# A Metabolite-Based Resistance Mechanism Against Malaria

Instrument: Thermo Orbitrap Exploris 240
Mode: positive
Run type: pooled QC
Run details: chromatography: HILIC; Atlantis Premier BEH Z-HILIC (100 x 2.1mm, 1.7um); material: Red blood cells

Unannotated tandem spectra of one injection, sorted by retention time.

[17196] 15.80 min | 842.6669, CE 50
110.0708 100
120.0804 27
129.1030 32
177.2043 15

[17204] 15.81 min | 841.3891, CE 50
435.6014 97
443.0480 100

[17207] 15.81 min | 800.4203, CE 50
84.0809 73
86.0963 39
110.0714 100
120.0812 60
144.8416 38
299.8068 41
433.2112 34
473.5064 36
560.5839 38
670.9100 39

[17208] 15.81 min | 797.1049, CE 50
467.1848 91
713.4351 100

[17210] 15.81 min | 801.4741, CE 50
84.0805 100
84.9487 64
110.0714 82
135.0433 69
147.9467 71
198.8232 79
316.9076 60
348.6761 64
379.8134 62
406.0119 69
625.2678 74

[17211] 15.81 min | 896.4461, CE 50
110.0715 100
120.0810 96
129.1014 60
136.0767 30
199.9260 29
246.2768 27
257.1528 35
515.0626 39
603.4457 35

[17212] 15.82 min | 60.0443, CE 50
42.0338 2
43.0178 39
60.0444 100

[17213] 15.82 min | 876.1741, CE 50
110.0716 100
317.9535 88

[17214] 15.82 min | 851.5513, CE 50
90.6637 49
100.5981 46
110.0713 100
143.3064 47
144.1734 42
170.3903 52
747.9450 52

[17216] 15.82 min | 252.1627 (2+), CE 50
56.0496 6
58.0652 7
60.0808 5
67.0542 8
82.0652 4
84.0444 8
84.0807 100
85.0650 5
85.0842 3
100.0756 29
102.0554 5
117.1023 30
127.0865 9
129.1021 13
130.0863 6
133.5967 4
133.6151 7
165.1134 3
169.0970 16
183.1487 8
220.6462 4
228.1706 11
234.1517 4
243.1578 6
243.6511 4
252.1639 10
329.2184 4
375.2242 18

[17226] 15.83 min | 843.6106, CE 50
1089.1798 98
3704.5034 100

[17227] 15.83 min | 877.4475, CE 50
97.1629 100
113.9690 69
139.7140 70
235.1185 78

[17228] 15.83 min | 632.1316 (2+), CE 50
545.6401 92
860.0721 85
860.2896 93
902.0430 94
1064.6400 100

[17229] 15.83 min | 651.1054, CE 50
78.5299 48
85.7056 46
134.9818 50
228.4259 63
344.0229 100

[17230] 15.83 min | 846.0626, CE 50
110.0711 100
129.1016 47
306.2288 20
447.1372 25
495.6504 25

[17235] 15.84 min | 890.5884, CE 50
918.2056 80
2156.3022 100
3640.9614 80

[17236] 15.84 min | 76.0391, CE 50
46.9687 46
52.1393 54
76.0392 100

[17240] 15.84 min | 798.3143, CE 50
84.0805 56
86.0965 70
110.0714 100
120.0809 43
129.1029 36
284.2378 39
322.9925 33
405.7156 31
435.9286 37
647.4870 39
667.1321 45

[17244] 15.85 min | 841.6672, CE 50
494.9055 95
514.5402 98
584.0083 94
780.4725 96
813.5809 100

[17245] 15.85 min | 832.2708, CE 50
110.0717 100
120.0812 75
129.1024 61
479.3685 51

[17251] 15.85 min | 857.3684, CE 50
588.9841 65
725.9328 100
790.4529 63
854.0145 79

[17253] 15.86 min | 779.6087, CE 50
789.9878 69
1178.6133 81
3812.0833 78
4876.3330 100
5759.3408 94

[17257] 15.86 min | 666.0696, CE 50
179.6253 95
188.8823 100

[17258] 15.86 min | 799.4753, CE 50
425.8812 100

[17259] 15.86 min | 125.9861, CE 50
46.9691 48
84.9597 66
108.0446 100

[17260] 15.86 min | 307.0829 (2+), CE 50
71.4876 44
81.0098 38
82.5335 38
84.0446 100
87.1912 36
102.6265 39
491.8500 48

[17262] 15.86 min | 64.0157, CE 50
47.6630 100

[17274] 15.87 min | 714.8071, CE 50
644.5876 100

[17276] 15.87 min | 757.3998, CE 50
84.0808 86
110.0713 100
120.0807 35
454.8150 37
733.5488 34

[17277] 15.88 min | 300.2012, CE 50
86.2906 89
135.4985 91
165.3182 74
278.7232 100

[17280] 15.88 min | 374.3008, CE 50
66.7648 73
78.6940 78
94.9917 100
228.4171 92
247.8116 77
266.2168 69

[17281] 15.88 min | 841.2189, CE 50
1481.9744 72
4101.7695 100

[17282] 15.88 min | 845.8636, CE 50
110.0715 100
129.1025 42
139.9179 42
494.6689 46
547.1843 38

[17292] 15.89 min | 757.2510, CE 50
84.0808 76
110.0715 100
171.8929 29
177.8343 27
716.9659 33

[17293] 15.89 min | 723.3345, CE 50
84.0810 63
86.0964 52
110.0716 100
138.0696 41
337.7812 34
392.4706 41
429.3467 38
548.0786 36

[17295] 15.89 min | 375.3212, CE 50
53.6312 81
87.2254 98
110.3373 87
141.9859 77
149.4587 90
161.2311 81
224.4500 89
228.4356 100

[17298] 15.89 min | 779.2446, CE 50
408.1032 91
639.4992 100

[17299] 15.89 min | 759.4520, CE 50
2079.6641 97
2530.9312 100

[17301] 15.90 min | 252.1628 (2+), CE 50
82.3241 10
84.0443 14
84.0806 100
98.4202 10
100.0760 17
117.1022 22
133.1703 10
141.7681 11
169.0980 17
171.7623 12
195.0261 9
211.8507 10
375.2251 18
413.8499 11

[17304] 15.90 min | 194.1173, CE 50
58.0651 29
107.0493 21
128.1458 8
135.0440 100
194.1169 54
